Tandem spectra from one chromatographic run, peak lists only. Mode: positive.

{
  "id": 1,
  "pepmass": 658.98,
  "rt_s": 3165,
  "data": [[621.4177, 12], [605.3743, 13], [563.3768, 12], [549.3134, 28], [530.5302, 6], [505.3346, 11], [493.2498, 18], [447.2907, 11], [389.2522, 9], [376.2518, 8], [357.2422, 100], [307.2621, 10], [292.2994, 16], [291.2873, 6], [291.2158, 8], [290.2840, 26], [279.2869, 7], [278.2839, 53], [265.1951, 8], [264.2676, 6], [259.2419, 48], [257.2255, 8], [251.1852, 7], [234.1781, 5], [233.1745, 34], [228.2041, 5], [227.2006, 21], [177.1638, 10], [176.1361, 8], [175.1329, 81], [173.1322, 31], [159.1378, 8], [157.1223, 33], [156.0327, 10], [149.1328, 7], [149.0234, 7]]
}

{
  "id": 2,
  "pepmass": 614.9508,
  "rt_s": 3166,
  "data": [[581.5189, 4], [572.5374, 6], [563.3764, 3], [505.3333, 6], [502.3386, 6], [501.3343, 8], [487.3002, 3], [478.3282, 3], [461.4336, 8], [447.2908, 3], [431.2359, 14], [413.2661, 9], [376.1735, 3], [375.1714, 40], [367.2667, 3], [362.1393, 4], [357.0683, 7], [309.2262, 5], [307.2639, 12], [299.0616, 6], [295.2268, 6], [291.2158, 10], [285.0086, 3], [277.2165, 8], [259.1676, 3], [251.1841, 3], [234.1782, 7], [233.1744, 44], [228.2036, 8], [227.2003, 37], [219.1738, 3], [207.1595, 8], [184.0736, 8], [177.1636, 6], [176.1361, 10], [175.1329, 100]]
}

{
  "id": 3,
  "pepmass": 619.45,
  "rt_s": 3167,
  "data": [[574.5547, 6], [573.5405, 2], [563.3760, 3], [509.2797, 2], [505.3320, 3], [478.3310, 6], [464.3141, 3], [453.2171, 3], [447.2945, 3], [425.3104, 2], [389.2483, 3], [376.1742, 2], [367.2680, 9], [362.1393, 3], [309.2271, 8], [304.0987, 2], [291.2136, 12], [264.0659, 3], [255.2308, 2], [251.1850, 7], [234.1777, 6], [233.1741, 41], [227.2008, 13], [215.1643, 3], [199.1697, 2], [184.0730, 18], [176.1363, 11], [175.1329, 100], [173.1177, 3]]
}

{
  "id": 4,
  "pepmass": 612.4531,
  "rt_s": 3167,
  "data": [[501.3381, 9], [418.9933, 7], [367.2685, 5], [362.1390, 6], [359.0280, 5], [357.0690, 12], [356.0702, 14], [355.0694, 35], [344.9793, 5], [309.2264, 5], [300.0619, 10], [299.0614, 26], [291.2159, 10], [287.0063, 9], [286.0096, 12], [285.0093, 41], [277.2159, 5], [257.2474, 6], [251.1845, 5], [240.0968, 6], [239.0946, 18], [234.1779, 5], [233.1747, 42], [228.2048, 6], [227.2005, 53], [225.0434, 8], [184.0739, 7], [176.1363, 11], [175.1329, 100], [173.1172, 5], [167.0556, 7], [159.1381, 9], [157.1223, 46], [149.0442, 6], [149.0233, 27], [133.0860, 10]]
}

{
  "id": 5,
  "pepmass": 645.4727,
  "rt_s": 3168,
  "data": [[645.4810, 8], [643.4695, 21], [621.4184, 7], [591.3944, 22], [563.3768, 3], [535.3340, 100], [505.3351, 3], [479.2798, 13], [447.2904, 3], [389.2489, 3], [386.2411, 9], [385.2358, 18], [362.1393, 3], [357.2431, 18], [307.2624, 3], [292.2994, 3], [279.2872, 3], [278.2829, 11], [264.2686, 3], [264.0646, 3], [260.2439, 6], [259.2408, 21], [256.2633, 7], [233.1745, 25], [227.2010, 15], [184.0736, 3], [177.1639, 3], [176.1361, 6], [175.1329, 70], [174.1353, 4], [173.1325, 29], [159.1379, 3], [157.1223, 26], [149.1328, 3], [149.0233, 20], [135.1169, 23]]
}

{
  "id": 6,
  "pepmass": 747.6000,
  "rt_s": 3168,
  "data": [[284.2663, 7], [283.2628, 36], [256.2351, 4], [255.2317, 24], [228.2040, 5], [227.2005, 31], [185.0769, 9], [184.0734, 100], [175.1330, 3]]
}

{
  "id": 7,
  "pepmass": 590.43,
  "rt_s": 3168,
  "data": [[588.5507, 74], [588.4594, 5], [574.5566, 5], [573.5427, 13], [572.5425, 23], [555.5356, 4], [554.5301, 14], [529.4985, 3], [527.4838, 4], [478.3306, 18], [464.3127, 3], [459.3039, 5], [414.2684, 11], [413.2666, 23], [367.2693, 6], [363.1419, 3], [362.1381, 5], [355.0704, 3], [328.1816, 3], [309.2268, 5], [304.0963, 4], [301.1401, 5], [291.2155, 3], [264.0664, 4], [261.1339, 3], [251.1850, 5], [234.1783, 3], [233.1746, 43], [232.1136, 5], [231.1156, 3], [227.2005, 10], [177.1640, 3], [176.1361, 10], [175.1330, 100], [173.1326, 4], [173.1175, 4]]
}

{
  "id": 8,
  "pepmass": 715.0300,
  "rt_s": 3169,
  "data": [[712.6078, 57], [616.5255, 3], [563.3753, 3], [536.5042, 3], [535.5266, 3], [534.5234, 9], [490.3298, 2], [476.3843, 12], [475.3822, 48], [474.3788, 100], [458.3744, 3], [457.3714, 22], [457.2734, 4], [456.3680, 42], [416.1462, 3], [367.2673, 3], [309.2266, 2], [307.2624, 2], [291.2156, 4], [270.2786, 3], [264.2684, 3], [251.1835, 2], [237.1523, 6], [236.1492, 43], [233.1746, 14], [227.2005, 18], [215.1637, 2], [184.0733, 16], [176.1361, 3], [175.1330, 32], [173.1170, 2], [162.1124, 3], [159.1379, 4], [157.1223, 15], [149.0234, 19]]
}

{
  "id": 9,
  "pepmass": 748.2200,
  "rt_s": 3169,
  "data": [[284.2662, 8], [283.2628, 36], [256.2350, 4], [255.2316, 22], [228.2036, 5], [227.2004, 34], [186.0777, 2], [185.0769, 9], [184.0733, 100], [175.1329, 4]]
}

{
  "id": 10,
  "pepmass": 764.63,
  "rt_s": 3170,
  "data": [[401.2115, 2], [284.2662, 18], [283.2629, 100], [256.2349, 10], [255.2317, 54], [228.2039, 15], [227.2004, 90], [184.0734, 8], [175.1332, 3]]
}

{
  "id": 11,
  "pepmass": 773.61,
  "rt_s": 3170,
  "data": [[643.3567, 2], [414.2709, 2], [413.2653, 4], [310.2821, 19], [309.2786, 84], [233.1748, 3], [228.2039, 15], [227.2005, 100], [191.1431, 4], [184.0735, 13], [175.1330, 8]]
}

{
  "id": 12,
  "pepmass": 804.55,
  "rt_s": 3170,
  "data": [[415.2722, 5], [414.2692, 34], [413.2660, 100], [302.1442, 6], [301.1407, 29], [233.1744, 3], [189.0159, 5], [184.0733, 5], [175.1328, 6], [171.0054, 3]]
}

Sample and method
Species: Theonella swinhoei
Acquired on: Q Exactive
Sample: material: whole sponge; strain: yellow chemotype
Data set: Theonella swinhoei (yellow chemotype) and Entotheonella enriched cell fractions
